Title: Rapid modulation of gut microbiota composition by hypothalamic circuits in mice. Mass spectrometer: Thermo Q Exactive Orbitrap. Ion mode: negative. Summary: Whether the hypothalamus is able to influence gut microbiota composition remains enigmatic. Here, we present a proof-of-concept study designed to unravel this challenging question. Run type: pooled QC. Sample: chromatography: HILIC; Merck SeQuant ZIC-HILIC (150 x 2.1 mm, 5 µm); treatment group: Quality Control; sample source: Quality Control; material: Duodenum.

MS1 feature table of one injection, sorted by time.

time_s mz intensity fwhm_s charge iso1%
1175 327.095 3.7e4 83 - -
1179 241.899 3.8e5 83 - -
1179 170.945 6.3e4 144 - -
1179 173.094 5.0e4 148 - -
1179 295.228 4.0e4 87 - -
1182 243.899 1.6e5 77 - -
1182 91.019 7.7e4 35 - -
1182 181.948 7.3e4 86 - -
1182 92.929 7.2e4 109 - -
1182 188.896 5.9e4 86 - -
1182 265.950 4.8e4 93 - -
1182 173.966 3.3e4 58 - -
1185 90.982 3.8e5 19 - -
1185 91.016 1.4e5 35 - -
1185 185.094 4.2e4 42 - -
1185 209.920 3.0e4 13 - -
1188 145.951 4.9e4 179 - -
1188 186.078 3.3e4 32 - -
1188 141.021 2.5e4 26 - -
1191 245.895 7.1e4 77 - -
1191 136.911 4.5e4 131 - -
1191 346.056 4.3e4 22 - -
1191 154.929 3.3e4 26 - -
1195 90.981 4.4e5 13 - -
1195 231.944 1.1e5 48 - -
1195 124.892 5.4e4 54 - -
1195 217.992 5.4e4 45 - -
1195 289.902 4.8e4 45 - -
1195 304.236 3.6e4 29 - -
1195 163.041 3.3e4 61 - -
1198 216.877 7.6e5 86 - -
1198 122.896 1.2e5 83 - -
1198 209.950 5.8e4 86 - -
1198 238.932 3.9e4 29 - -
1198 185.058 3.4e4 22 - -
1198 187.873 3.4e4 38 - -
1198 146.066 3.2e4 35 - -
1201 91.028 3.7e5 26 - -
1201 103.041 1.5e5 732 - -
1201 118.905 6.1e4 109 - -
1201 146.029 5.7e4 67 - -
1201 155.875 5.1e4 116 - -
1201 325.239 4.0e4 80 - -
1201 214.954 3.7e4 35 - -
1201 191.929 2.9e4 29 - -
1204 90.981 3.8e5 16 - -
1204 130.088 2.4e5 19 - -
1204 179.057 1.9e5 16 - -
1204 148.045 1.9e5 29 - -
1204 168.888 9.1e4 32 - -
1204 197.068 8.4e4 45 - -
1204 239.078 7.5e4 32 - -
1204 74.025 7.1e4 116 - -
1204 151.062 6.7e4 141 - -
1204 116.908 5.3e4 71 - -
1207 207.052 5.8e5 29 1 8
1207 185.866 4.7e5 93 - -
1207 161.047 3.9e5 22 - -
1207 141.869 2.1e5 83 - -
1207 124.985 7.4e4 118 - -
1207 204.925 7.4e4 90 - -
1207 159.966 5.6e4 74 - -
1207 84.991 5.4e4 254 - -
1207 181.073 4.7e4 64 - -
1207 114.991 4.3e4 45 - -
1207 248.887 3.6e4 90 - -
1207 187.935 2.7e4 19 - -
1211 91.027 4.6e5 22 - -
1211 68.996 3.0e5 19 - -
1211 212.885 1.6e5 83 - -
1211 190.859 1.2e5 83 - -
1211 146.925 6.6e4 83 - -
1211 177.041 5.9e4 22 - -
1211 62.985 4.0e4 96 - -
1211 209.920 3.7e4 19 - -
1211 311.223 2.9e4 35 - -
1214 228.999 1.9e5 58 - -
1214 146.972 1.4e5 32 - -
1214 215.881 8.4e4 93 - -
1214 200.094 4.0e4 42 - -
1214 271.227 3.8e4 22 - -
1217 90.981 4.6e5 26 - -
1217 255.822 2.3e5 35 - -
1217 257.819 2.1e5 29 - -
1217 197.809 1.1e5 13 - -
1217 195.812 6.7e4 58 - -
1217 235.926 5.7e4 122 - -
1217 130.063 5.4e4 67 - -
1217 240.902 4.8e4 35 - -
1220 189.932 1.8e5 23 - -
1220 213.884 1.1e5 19 - -
1220 186.865 1.1e5 16 - -
1220 289.068 9.9e4 77 - -
1220 187.098 9.0e4 32 - -
1220 140.037 8.7e4 77 - -
1220 152.997 4.3e4 26 - -
1220 182.897 3.6e4 38 - -
1220 192.067 3.2e4 23 - -
1223 182.999 9.8e4 23 - -
1223 303.960 5.5e4 32 - -
1223 327.921 5.2e4 74 - -
1223 68.994 3.7e4 80 - -
1223 220.963 3.1e4 23 - -
1227 68.996 3.1e5 29 - -
1227 164.928 1.9e5 48 - -
1227 181.918 9.4e4 55 - -
1227 235.973 7.1e4 64 - -
1227 188.973 5.8e4 35 - -
1227 276.924 4.4e4 74 - -
1227 249.905 3.2e4 26 - -
1230 90.981 4.0e5 19 - -
1230 304.914 1.6e5 32 - -
1230 232.915 7.3e4 39 - -
1230 372.902 6.8e4 29 - -
1230 237.950 3.8e4 19 - -
1230 348.941 3.1e4 26 - -
1230 135.052 2.7e4 19 - -
1233 178.950 6.2e4 42 - -
1236 191.947 4.0e5 55 - -
1236 90.981 3.6e5 16 - -
1236 242.944 3.0e5 52 - -
1236 321.904 5.8e4 26 - -
1240 91.027 3.9e5 39 - -
1240 170.834 2.2e5 39 - -
1240 259.933 1.5e5 45 - -
1240 146.962 1.5e5 26 - -
1240 168.837 1.2e5 42 - -
1240 92.035 1.0e5 119 - -
1240 166.925 8.0e4 42 - -
1240 210.932 4.9e4 90 - -
1240 176.961 3.7e4 26 - -
1243 218.983 1.8e5 42 - -
1243 208.937 1.7e5 74 - -
1243 310.931 1.1e5 61 - -
1243 172.831 1.0e5 39 - -
1243 198.908 5.7e4 45 - -
1243 195.856 4.0e4 58 - -
1243 243.010 3.5e4 42 - -
1246 225.927 2.3e5 68 - -
1246 148.045 1.1e5 122 - -
1246 286.970 9.1e4 55 - -
1246 320.886 6.7e4 52 - -
1246 197.853 6.6e4 48 - -
1246 174.830 4.2e4 45 - -
1246 236.005 2.9e4 26 - -
1249 256.936 2.4e4 22 - -
1252 82.947 6.3e4 58 - -
1252 162.984 5.1e4 68 - -
1256 401.291 4.9e4 209 - -
1256 453.305 4.5e4 100 - -
1256 162.057 3.9e4 36 - -
1259 91.028 4.5e5 16 - -
1262 90.982 1.8e5 13 - -
1262 181.073 5.5e4 39 - -
1262 155.047 4.4e4 29 - -
1262 130.993 3.7e4 29 - -
1262 295.228 3.5e4 45 - -
1262 185.094 3.4e4 48 - -
1265 144.925 4.4e4 58 - -
1265 82.947 3.6e4 16 - -
1269 91.028 4.3e5 19 - -
1269 68.996 3.4e5 26 - -
1269 165.838 5.6e4 45 - -
1269 178.921 4.6e4 61 - -
1269 173.058 3.4e4 26 - -
1269 148.981 3.3e4 26 - -
1269 188.859 2.7e4 16 - -
1275 159.966 3.8e4 32 - -
1275 248.887 3.4e4 36 - -
1275 173.010 2.8e4 29 - -
1278 400.279 5.9e4 292 - -
1278 144.047 3.9e4 87 - -
1278 304.236 3.6e4 35 - -
1278 91.097 3.5e4 29 - -
1278 147.971 2.6e4 26 - -
1282 182.898 3.7e4 16 - -
1282 171.948 3.6e4 42 - -
1282 216.884 3.0e4 16 - -
1285 185.057 3.8e4 45 - -
1285 315.834 3.6e4 26 - -
1288 91.027 3.1e5 26 - -
1288 255.822 2.2e5 26 - -
1288 197.809 2.0e5 16 - -
1288 195.812 1.2e5 19 - -
1288 199.806 6.8e4 39 - -
1288 151.062 5.2e4 68 - -
1288 88.041 4.1e4 26 - -
1288 174.042 3.5e4 16 - -
1288 265.877 3.3e4 29 - -
1288 189.871 3.2e4 29 - -
1288 218.876 3.1e4 29 - -
1288 220.963 2.9e4 19 - -
1288 198.908 2.8e4 42 - -
1288 186.865 2.7e4 32 - -
1291 189.854 4.9e4 77 - -
1291 159.067 4.5e4 64 - -
1291 187.099 4.1e4 58 - -
1291 260.916 4.0e4 26 - -
1291 126.021 3.3e4 32 - -
1294 170.885 4.3e4 32 - -
1298 88.005 3.8e4 29 - -
1298 173.058 3.4e4 16 - -
1298 135.972 3.2e4 58 - -
1298 153.901 3.2e4 23 - -
1301 91.018 1.1e5 26 - -
1301 163.041 3.3e4 48 - -
1304 90.986 7.4e4 90 - -
1307 129.057 2.9e5 876 - -
1307 343.894 4.7e4 42 - -
1307 115.016 4.2e4 273 - -
1307 216.884 3.0e4 42 - -
1307 155.047 2.5e4 32 - -
1310 91.028 4.5e5 39 - -
1310 88.989 5.9e4 247 - -
1310 295.228 4.5e4 19 - -
1314 90.982 1.4e5 23 - -
1314 160.042 3.9e4 29 - -
1317 197.809 1.5e5 19 - -
1317 179.057 1.5e5 26 - -
1317 144.031 9.1e4 16 - -
1317 132.068 6.3e4 48 - -
1317 177.041 6.2e4 58 - -
1317 131.047 4.2e4 35 - -
1317 162.057 3.8e4 32 - -
1317 73.030 3.3e4 64 - -
1320 131.073 9.5e4 132 - -
1320 94.012 7.5e4 796 - -
1320 146.924 5.5e4 51 - -
1320 182.897 4.8e4 71 - -
1320 162.983 4.5e4 93 - -
1320 90.911 3.8e4 16 - -
1323 182.982 9.4e4 35 - -
1323 142.983 5.5e4 39 - -
1323 227.078 4.3e4 87 - -
1323 217.878 4.1e4 58 - -
1323 192.856 3.6e4 29 - -
1327 92.011 1.0e5 376 - -
1327 82.947 5.5e4 80 - -
1327 74.025 3.8e4 32 - -
1327 116.908 3.8e4 64 - -
1327 163.930 3.4e4 26 - -
1330 91.097 4.4e4 19 - -
1330 84.944 4.4e4 125 - -
1330 138.861 3.9e4 77 - -
1330 265.877 3.8e4 48 - -
1330 130.063 3.6e4 67 - -
1333 164.958 6.3e4 74 - -
1333 327.233 6.0e4 61 - -
1333 316.921 5.4e4 80 - -
1333 185.094 5.2e4 77 - -
1333 112.042 5.0e4 45 - -
1333 159.966 3.8e4 39 - -
1333 153.032 3.8e4 39 - -
1333 173.966 3.5e4 26 - -
1333 325.239 2.6e4 38 - -
1336 216.885 4.1e4 29 - -
1336 186.865 2.7e4 32 - -
1339 87.009 3.9e5 966 - -
1339 189.866 9.7e4 32 - -
1339 91.012 8.9e4 19 - -
1339 113.001 7.2e4 430 - -
1339 185.846 5.7e4 148 - -
1339 191.863 4.4e4 193 - -
1339 126.021 4.2e4 29 - -
1339 159.987 3.6e4 26 - -
1343 145.951 6.0e4 77 - -
1343 302.942 4.2e4 26 - -
1343 156.068 4.1e4 51 - -
1343 187.935 3.2e4 58 - -
1343 447.274 2.8e4 38 - -
1349 90.995 2.0e5 64 - -
1349 187.873 7.2e4 64 - -
1349 139.005 4.5e4 51 - -
1349 192.067 4.4e4 45 - -
1349 174.042 4.1e4 51 - -
1349 327.095 3.6e4 77 - -
1352 199.887 7.8e4 132 - -
1352 248.887 4.4e4 135 - -
1352 145.863 3.7e4 42 - -
1355 68.996 2.7e5 19 - -
1355 91.991 7.6e4 54 - -
1355 216.884 4.1e4 58 - -
1359 190.929 7.2e5 584 - -
1359 188.934 6.4e4 141 - -
1359 62.985 4.6e4 32 - -
1359 292.987 3.8e4 87 - -
1359 214.892 3.0e4 26 - -
1359 255.233 2.5e4 32 - -
1362 91.027 4.3e5 48 - -
1362 90.990 1.5e5 19 - -
1362 91.016 1.4e5 51 - -
1362 128.879 5.4e4 302 - -
1362 235.926 3.8e4 29 - -
1365 146.940 2.4e5 584 - -
1365 228.999 1.8e5 51 - -
1365 160.063 3.0e4 16 - -
1368 258.916 1.4e5 177 - -
1368 146.924 4.8e4 32 - -
1368 173.094 4.6e4 74 - -
1368 163.930 3.8e4 32 - -
1368 195.907 2.9e4 32 - -
1371 68.996 3.2e5 22 - -
1371 172.869 1.0e5 141 - -
1371 93.011 5.6e4 22 - -
1371 136.911 5.5e4 167 - -
1371 142.983 4.7e4 135 - -
1371 197.067 4.5e4 32 - -
1375 141.869 2.9e5 83 - -
1375 224.909 1.3e5 80 - -
1375 248.922 1.1e5 116 - -
1375 188.950 9.4e4 90 - -
1375 326.903 8.5e4 54 - -
1375 187.853 7.0e4 119 - -
1375 343.894 4.4e4 90 - -
1375 154.929 4.4e4 26 - -
1375 159.987 4.3e4 32 - -
1375 173.966 4.1e4 51 - -
1375 239.078 3.9e4 115 - -
1375 155.047 3.6e4 38 - -
1378 90.981 4.3e5 22 - -
1378 122.026 1.5e5 613 - -
1378 187.873 4.9e4 58 - -
1381 240.911 1.2e5 35 1 26
1381 210.868 6.6e4 125 - -
1381 206.922 5.3e4 64 - -
1381 90.935 4.8e4 16 - -
1381 213.917 4.7e4 42 - -
1384 91.028 3.6e5 67 - -
1384 275.906 9.8e4 58 - -
1384 182.997 9.0e4 19 - -
1384 115.041 7.8e4 48 - -
1384 175.026 5.4e4 61 - -
1384 165.838 5.1e4 48 - -
1384 116.908 4.4e4 116 - -
1384 243.010 4.1e4 36 - -
1387 183.849 8.0e4 55 - -
1387 316.921 6.3e4 42 - -
1387 155.875 5.8e4 141 - -
1387 188.859 3.1e4 19 - -
1394 90.981 4.5e5 23 - -
1394 316.948 3.0e4 42 - -
1394 157.972 2.7e4 29 - -
1397 174.003 3.7e5 80 - -
1397 157.013 3.5e5 401 - -
1397 225.000 8.2e4 96 - -
1397 182.980 8.1e4 55 - -
1397 213.911 7.7e4 282 - -
1397 94.973 7.0e4 64 - -
1397 289.902 4.9e4 55 - -
1397 142.997 3.6e4 29 - -
1400 62.985 3.7e4 29 - -
1400 90.971 3.5e4 19 - -
1400 214.954 3.0e4 26 - -
1400 210.932 2.7e4 39 - -
1404 68.996 3.4e5 23 - -
1404 187.935 4.3e4 144 - -
1404 238.932 3.5e4 16 - -
1407 114.991 4.2e4 45 - -
1407 173.058 2.7e4 32 - -
1413 82.947 6.1e4 87 - -
1413 88.041 3.9e4 29 - -
1420 91.027 4.0e5 19 - -
1420 92.975 2.0e5 709 - -
1420 197.067 5.3e4 138 - -
1420 192.067 4.0e4 80 - -
1420 327.095 3.7e4 74 - -
1420 189.870 3.5e4 26 - -
1423 68.996 3.3e5 13 - -
1423 126.021 4.6e4 77 - -
1423 224.042 3.7e4 61 - -
1423 248.078 3.7e4 19 - -
1423 264.934 3.3e4 61 - -
1423 162.895 3.2e4 13 - -
1423 169.063 2.8e4 22 - -
1426 105.020 6.4e5 61 - -
1426 91.028 4.5e5 48 - -
1426 197.809 1.2e5 26 - -
1426 248.960 9.4e4 266 - -
1426 228.905 8.1e4 54 - -
1426 453.286 7.5e4 80 - -
1426 187.098 6.4e4 106 - -
1426 140.037 5.5e4 96 - -
1426 190.950 5.4e4 58 - -
1426 277.906 5.3e4 54 - -
1426 185.057 4.2e4 115 - -
1426 258.937 4.2e4 45 - -
1426 182.901 3.6e4 13 - -
1426 159.067 3.5e4 42 - -
1426 236.955 3.1e4 19 - -
1429 226.910 2.0e5 61 - -
1429 194.925 2.0e5 51 - -
1429 146.924 1.5e5 58 - -
1429 209.920 1.2e5 64 - -
1429 156.068 5.4e4 42 - -
1429 173.094 4.6e4 48 - -
1429 82.947 4.0e4 35 - -
1429 73.971 3.6e4 48 - -
1432 260.916 1.0e5 54 - -
1432 94.973 7.9e4 253 - -
1432 84.944 5.6e4 67 - -
